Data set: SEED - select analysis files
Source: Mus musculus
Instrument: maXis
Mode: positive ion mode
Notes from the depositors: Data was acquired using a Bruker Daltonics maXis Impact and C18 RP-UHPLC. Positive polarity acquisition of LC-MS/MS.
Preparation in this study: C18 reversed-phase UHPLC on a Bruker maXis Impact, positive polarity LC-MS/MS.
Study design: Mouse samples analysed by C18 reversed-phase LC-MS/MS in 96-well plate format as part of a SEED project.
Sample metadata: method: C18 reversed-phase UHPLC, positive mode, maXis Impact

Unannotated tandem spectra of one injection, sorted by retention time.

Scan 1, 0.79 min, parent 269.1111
(137.0453, 100)
(152.0571, 28)
(136.0762, 11)
(138.0471, 5)
(153.0425, 4)
(165.0552, 4)
(123.0431, 3)
(110.0327, 2)
(135.0284, 2)

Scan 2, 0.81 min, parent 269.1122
(137.0456, 100)
(152.0567, 70)
(136.0746, 19)
(165.0546, 13)
(135.0307, 7)
(123.0439, 7)
(153.0402, 6)
(138.0503, 6)
(182.0804, 6)
(147.0419, 4)
(119.0496, 3)
(234.9554, 3)
(137.0779, 3)
(239.9380, 3)
(110.0318, 2)

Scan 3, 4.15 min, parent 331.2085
(331.2092, 100)
(329.1921, 20)
(312.2481, 4)
(120.0792, 4)
(314.2620, 3)

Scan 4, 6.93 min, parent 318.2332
(109.1002, 100)
(135.1192, 94)
(161.1325, 90)
(147.1182, 88)
(253.1162, 74)
(199.1473, 72)
(107.0867, 66)
(69.0728, 61)

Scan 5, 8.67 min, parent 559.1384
(559.1379, 100)
(357.0742, 10)
(301.0648, 10)
(299.0655, 9)
(223.0664, 9)
(227.0457, 7)
(224.0669, 6)
(355.0717, 6)
(300.0636, 6)
(225.0470, 5)
(184.8896, 4)
(287.0091, 4)
(356.0747, 4)
(358.0698, 4)
(376.0930, 3)
(372.1096, 3)

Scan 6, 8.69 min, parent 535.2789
(535.2781, 100)
(447.2255, 8)
(507.2868, 6)
(435.2625, 5)
(225.0459, 5)
(299.0631, 4)
(223.0653, 4)
(508.2849, 3)
(509.2996, 3)
(448.2242, 3)
(285.0124, 3)
(355.0832, 3)
(533.3442, 3)

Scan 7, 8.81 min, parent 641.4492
(641.4453, 100)
(343.2234, 7)
(117.0925, 6)
(133.0896, 6)

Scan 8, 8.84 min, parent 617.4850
(319.2283, 100)
(540.0167, 72)
(321.2456, 67)
(617.4818, 50)
(320.2305, 28)
(476.0019, 21)
(322.2477, 16)
(558.0240, 16)
(477.9926, 11)
(393.9807, 11)
(331.9631, 10)

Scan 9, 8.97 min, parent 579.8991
(87.0463, 100)
(559.3722, 30)
(262.8742, 19)
(417.2502, 17)
(145.0862, 15)

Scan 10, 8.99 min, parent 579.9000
(87.0447, 100)
(559.3759, 54)
(203.1325, 16)
(559.8842, 15)
(417.2552, 15)
(175.1377, 14)

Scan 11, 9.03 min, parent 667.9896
(117.0935, 100)
(233.1764, 68)
(389.2569, 58)

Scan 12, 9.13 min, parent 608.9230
(87.0460, 100)
(203.1310, 14)
(588.8940, 12)
(200.9549, 10)

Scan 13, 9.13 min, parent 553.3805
(553.3797, 100)
(550.6409, 14)
(551.6426, 7)
(87.0478, 3)

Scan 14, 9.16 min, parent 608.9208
(87.0459, 100)
(203.1312, 14)
(588.8986, 10)
(311.3007, 9)
(588.3984, 8)
(417.2513, 8)
(589.3964, 6)
(591.3768, 6)
(607.2992, 5)

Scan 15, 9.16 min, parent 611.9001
(611.9014, 100)
(87.0452, 26)
(588.3934, 11)
(588.8978, 5)
(589.4069, 3)
(457.2768, 3)
(311.2987, 3)
(589.3676, 3)

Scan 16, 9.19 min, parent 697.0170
(117.0921, 100)
(233.1809, 64)
(186.1284, 44)
(175.1363, 41)
(313.2006, 34)

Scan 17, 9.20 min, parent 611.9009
(611.8995, 100)
(87.0461, 37)
(588.8955, 14)
(588.3995, 13)
(203.1319, 7)
(591.3844, 5)
(284.8286, 5)
(311.2991, 5)
(589.3910, 5)

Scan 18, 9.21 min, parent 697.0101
(117.0933, 100)
(226.9572, 47)
(233.1801, 47)
(175.1337, 45)

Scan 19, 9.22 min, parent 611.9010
(611.8989, 100)
(87.0455, 26)
(355.0804, 17)
(356.0769, 16)
(311.2979, 14)
(588.3994, 10)
(223.0659, 9)

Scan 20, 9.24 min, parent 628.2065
(355.0766, 100)
(299.0671, 58)
(223.0674, 58)
(285.0147, 42)
(356.0778, 36)
(225.0470, 27)
(359.0358, 26)
(357.0734, 20)
(371.1080, 19)
(300.0677, 16)
(224.0686, 12)
(286.0150, 12)
(281.0558, 11)
(429.0953, 10)
(360.0353, 9)
(73.0487, 9)
(297.0873, 8)
(372.1094, 8)
(149.0469, 7)
(167.0589, 7)
(373.0943, 7)
(301.0650, 7)
(91.0594, 6)
(287.0131, 6)
(361.0345, 6)
(267.0043, 6)
(341.0250, 5)
(226.0497, 4)

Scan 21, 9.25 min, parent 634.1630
(634.1628, 100)
(357.0744, 44)
(358.0756, 29)
(287.0116, 27)
(301.0673, 24)
(225.0655, 21)
(300.0651, 20)
(224.0676, 20)
(356.0741, 19)
(223.0675, 16)
(361.0312, 14)
(299.0678, 12)
(288.0166, 9)
(226.0462, 9)
(286.0132, 9)
(631.4092, 9)
(360.0331, 9)
(302.0646, 9)
(355.0771, 8)
(372.1059, 8)
(362.0311, 8)
(374.1008, 7)
(283.0578, 7)
(432.0942, 7)
(226.9589, 6)
(227.0455, 6)
(285.0091, 6)
(167.0544, 6)

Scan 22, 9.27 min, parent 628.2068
(355.0759, 100)
(223.0685, 69)
(299.0670, 51)
(285.0156, 46)
(356.0786, 40)
(371.1096, 25)
(359.0342, 24)
(225.0495, 22)
(357.0742, 17)
(224.0675, 16)
(267.0015, 14)
(300.0652, 13)
(281.0563, 12)
(73.0489, 11)
(167.0580, 10)
(286.0168, 9)
(360.0357, 8)
(297.0856, 8)
(429.0969, 8)
(372.1098, 6)
(91.0586, 5)
(341.0204, 5)
(282.0603, 5)
(298.0885, 5)
(303.0276, 5)
(301.0665, 5)
(149.0471, 5)
(430.0929, 4)

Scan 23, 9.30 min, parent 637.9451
(87.0460, 100)
(117.0945, 25)
(635.1643, 24)
(203.1311, 21)
(158.9693, 14)
(226.9536, 13)
(636.1665, 13)
(618.4325, 13)
(617.4249, 12)
(145.0875, 12)
(617.9149, 11)
(591.3815, 10)
(200.1211, 10)

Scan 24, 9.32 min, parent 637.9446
(87.0462, 100)
(203.1317, 28)
(617.4185, 14)
(617.9217, 13)
(417.2557, 10)
(261.1707, 9)
(573.3755, 9)
(635.1642, 8)
(233.1813, 8)
(88.0493, 7)
(319.2147, 7)
(226.9558, 7)
(399.2431, 6)
(117.0929, 6)
(175.1393, 6)
(283.2652, 6)
(341.2000, 6)
(591.3952, 6)

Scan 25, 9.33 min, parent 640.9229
(640.9243, 100)
(87.0460, 32)
(617.4185, 9)
(203.1335, 6)
(617.9276, 6)
(618.4293, 4)
(359.2114, 4)
(261.1726, 3)
(417.2460, 3)
(145.0881, 2)
(255.1597, 2)

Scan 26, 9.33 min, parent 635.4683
(87.0450, 100)
(633.1634, 20)
(203.1343, 18)
(117.0933, 14)
(233.1795, 11)
(632.4161, 9)
(359.2174, 8)
(226.9547, 8)
(261.1743, 7)
(533.3433, 7)
(175.1374, 7)
(417.2486, 7)
(145.0855, 6)
(475.3070, 6)
(617.4202, 6)
(516.3313, 6)

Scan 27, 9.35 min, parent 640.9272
(640.9241, 100)
(87.0456, 48)
(617.4173, 8)
(617.9202, 7)
(618.4243, 6)
(341.1957, 5)
(203.1290, 5)
(417.2510, 3)
(283.2684, 3)
(145.0866, 3)
(475.2906, 2)
(88.0491, 2)
(200.1273, 2)
(399.2236, 2)

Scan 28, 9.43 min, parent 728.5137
(728.5146, 100)
(117.0929, 14)
(175.1366, 9)
(389.2567, 7)
(233.1784, 6)
(157.1052, 5)

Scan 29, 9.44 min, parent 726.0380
(175.1344, 100)
(117.0925, 76)
(311.2971, 47)
(563.3813, 45)
(252.8798, 44)
(505.3459, 39)
(233.1798, 38)

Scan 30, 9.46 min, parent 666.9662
(87.0460, 100)
(203.1320, 10)
(117.0934, 9)
(175.1366, 9)
(341.2013, 8)
(646.9467, 8)
(226.9543, 7)
(646.4404, 6)
(319.2215, 6)

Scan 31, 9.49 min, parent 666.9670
(87.0454, 100)
(203.1333, 24)
(646.4438, 18)
(145.0887, 12)
(261.1771, 11)
(117.0934, 11)
(417.2516, 9)
(233.1785, 7)
(200.1265, 7)
(646.9421, 7)
(647.4493, 7)
(175.1383, 6)
(649.4186, 5)
(88.0503, 5)
(475.2917, 5)
(341.2013, 4)
(226.9588, 4)
(319.2168, 4)
(204.1344, 4)
(515.3273, 4)
(622.0238, 4)

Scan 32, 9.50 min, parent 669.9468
(669.9479, 100)
(87.0465, 23)
(203.1303, 9)
(646.4420, 5)
(646.9476, 4)
(647.4376, 3)
(457.2880, 3)
(145.0868, 3)
(533.3429, 2)
(341.2019, 2)
(200.1297, 2)
(475.2976, 2)
(418.2596, 2)
(81.0328, 2)
(175.1355, 2)
(649.4324, 2)
(417.2573, 2)
(647.9504, 2)
(429.2993, 2)
(592.3818, 1)

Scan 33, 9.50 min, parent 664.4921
(87.0461, 100)
(203.1324, 20)
(646.4385, 10)
(261.1750, 9)
(662.4471, 8)
(145.0877, 8)
(175.1384, 8)
(649.4227, 7)
(589.3694, 7)
(591.3791, 6)
(200.1258, 6)
(319.2157, 6)
(233.1770, 5)
(341.1984, 5)
(475.3073, 5)
(646.9421, 5)
(226.9544, 5)
(533.3389, 5)

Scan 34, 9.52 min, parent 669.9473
(669.9467, 100)
(87.0457, 24)
(646.4432, 9)
(203.1320, 9)
(646.9427, 5)
(341.2020, 3)
(591.3820, 3)
(649.4290, 2)
(88.0489, 2)
(647.4449, 2)
(417.2487, 2)
(533.3336, 2)
(81.0315, 2)
(99.0848, 2)
(319.2147, 2)
(475.3040, 2)
(647.9365, 2)
(229.1465, 2)
(476.3058, 2)
(204.1353, 2)
(145.0886, 1)

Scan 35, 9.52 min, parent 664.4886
(87.0465, 100)
(203.1298, 20)
(175.1344, 12)
(117.0948, 11)
(475.3014, 9)
(261.1754, 9)
(145.0882, 9)
(646.4407, 9)
(319.2127, 8)
(341.2011, 7)
(533.3444, 7)
(662.4744, 6)
(255.1579, 5)
(417.2656, 5)
(359.2155, 5)

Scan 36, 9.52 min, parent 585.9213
(184.8930, 100)
(582.8809, 75)
(565.8961, 51)

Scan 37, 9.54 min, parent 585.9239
(157.1267, 100)
(565.4013, 91)
(583.3884, 76)
(99.0849, 69)
(582.3832, 69)
(582.8732, 69)
(565.9028, 51)
(567.3699, 45)
(115.0791, 43)
(184.8965, 40)

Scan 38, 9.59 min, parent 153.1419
(153.1411, 100)
(96.0831, 14)
(98.0857, 5)

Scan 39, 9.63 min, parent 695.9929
(87.0461, 100)
(203.1327, 21)
(117.0953, 16)
(261.1756, 14)
(226.9606, 13)
(341.2029, 9)
(204.1356, 7)
(675.9500, 7)
(675.4664, 7)

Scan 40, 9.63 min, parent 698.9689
(698.9680, 100)
(87.0458, 32)
(203.1298, 6)
(675.4579, 5)
(417.2620, 5)
(675.9661, 4)
(145.0893, 4)
(88.0482, 3)
(399.2491, 3)
(515.3303, 3)
(261.1733, 3)
(695.9837, 2)
(81.0333, 2)
(341.1946, 2)
(457.2869, 2)
(200.1258, 2)

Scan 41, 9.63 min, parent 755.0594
(117.0934, 100)
(175.1358, 71)
(233.1786, 37)

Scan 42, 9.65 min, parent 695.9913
(87.0466, 100)
(203.1333, 21)
(145.0906, 14)
(675.4653, 12)
(675.9684, 12)
(117.0941, 8)
(200.1257, 8)
(676.4687, 6)
(261.1752, 6)
(233.1802, 5)
(226.9560, 5)
(417.2587, 5)
(341.2022, 5)
(175.1362, 5)
(319.2203, 4)
(234.1828, 4)
(157.1263, 4)
(204.1385, 4)
(475.3008, 4)
(216.9282, 4)
(591.3887, 3)
(359.2158, 3)
(649.4308, 3)
(693.4922, 3)
(692.4820, 3)

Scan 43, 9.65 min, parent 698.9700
(698.9719, 100)
(87.0468, 29)
(203.1308, 6)
(675.9615, 5)
(675.4659, 4)
(475.2974, 4)
(261.1761, 4)
(341.2035, 4)
(200.1272, 3)
(319.2186, 3)
(676.4734, 2)
(145.0887, 2)
(591.3860, 2)
(418.2643, 2)
(417.2564, 2)
(359.2107, 2)
(226.9554, 2)
(531.3373, 1)
(204.1368, 1)
(649.4268, 1)
(697.4363, 1)
(399.2439, 1)
(676.9626, 1)
(258.1732, 1)

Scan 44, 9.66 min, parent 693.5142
(87.0458, 100)
(203.1313, 21)
(117.0940, 18)
(691.4708, 12)
(175.1381, 12)
(675.4651, 11)
(417.2582, 11)
(261.1760, 11)
(145.0900, 11)
(200.1264, 8)
(81.0334, 8)
(157.1277, 8)
(158.9665, 7)
(233.1771, 7)
(226.9554, 7)
(475.3042, 6)
(690.4761, 6)
(341.2034, 5)
(591.3949, 5)
(649.4306, 5)
(675.9703, 5)
(88.0517, 4)
(115.0762, 4)
(218.9248, 4)

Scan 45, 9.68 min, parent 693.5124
(87.0465, 100)
(117.0932, 16)
(203.1331, 15)
(417.2551, 9)
(691.4772, 8)
(145.0882, 7)
(261.1718, 6)
(475.2992, 5)
(649.4153, 5)
(418.2685, 4)
(233.1777, 4)
(99.0841, 4)
(157.1258, 4)
(690.4696, 4)
(81.0307, 4)
(175.1331, 4)
(291.2279, 3)
(319.2199, 3)
(675.4709, 3)
(115.0769, 3)
(690.5278, 3)
(88.0499, 3)
(255.1648, 3)

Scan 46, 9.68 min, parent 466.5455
(466.5470, 100)
(262.8676, 4)

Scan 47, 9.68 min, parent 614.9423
(611.8983, 100)
(157.1260, 89)
(611.3987, 68)
(612.4081, 64)
(87.0460, 45)
(371.2501, 34)
(594.4208, 32)
(184.8948, 30)
(444.7855, 30)
(612.9103, 29)
(384.7846, 27)

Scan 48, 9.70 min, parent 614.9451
(611.9044, 100)
(157.1247, 97)
(611.4055, 85)
(594.4148, 56)
(117.0946, 45)
(612.4164, 43)
(87.0463, 31)
(429.3029, 26)
(99.0834, 25)
(177.1261, 22)
(595.4275, 22)
(158.9684, 22)
(588.9103, 22)
(594.9167, 20)

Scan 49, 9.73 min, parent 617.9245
(617.9257, 100)
(540.0206, 36)
(594.4201, 13)
(558.0353, 12)
(477.9966, 12)
(157.1271, 12)
(455.9970, 8)
(594.9203, 8)
(615.6030, 7)
(414.0020, 7)
(393.9789, 6)
(87.0464, 5)
(415.9777, 5)
(331.9666, 5)
(430.3021, 5)
(284.8151, 5)
(615.4778, 5)
(158.9722, 5)
(615.4246, 5)
(476.0174, 4)
(322.8895, 4)
(353.2353, 4)
(80.9513, 4)

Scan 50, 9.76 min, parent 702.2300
(698.9691, 100)
(355.0781, 63)
(699.4681, 60)
(223.0682, 50)
(359.0368, 37)
(299.0693, 33)
(698.4666, 32)
(699.9711, 25)
(356.0777, 22)
(300.0682, 17)
(285.0163, 17)
(184.0775, 17)
(371.1102, 16)
(429.1037, 15)
(225.0472, 14)
(226.9550, 11)
(360.0392, 10)
(357.0726, 10)
(297.0875, 9)
(301.0685, 8)
(372.1099, 8)
(430.1030, 7)
(224.0682, 7)
(281.0587, 7)
(282.0573, 6)
(361.0350, 5)
(373.0921, 5)
(431.0990, 5)

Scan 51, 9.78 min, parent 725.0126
(87.0462, 100)
(203.1308, 16)
(261.1757, 14)
(200.1278, 11)
(704.4935, 10)
(704.9904, 10)
(226.9590, 9)
(117.0926, 9)
(341.2054, 9)
(359.2120, 8)
(175.1350, 8)
(233.1819, 7)
(145.0893, 7)
(88.0497, 7)
(587.5547, 6)
(319.2263, 5)
(258.1673, 5)
(417.2595, 5)
(685.4594, 5)
(184.0818, 4)
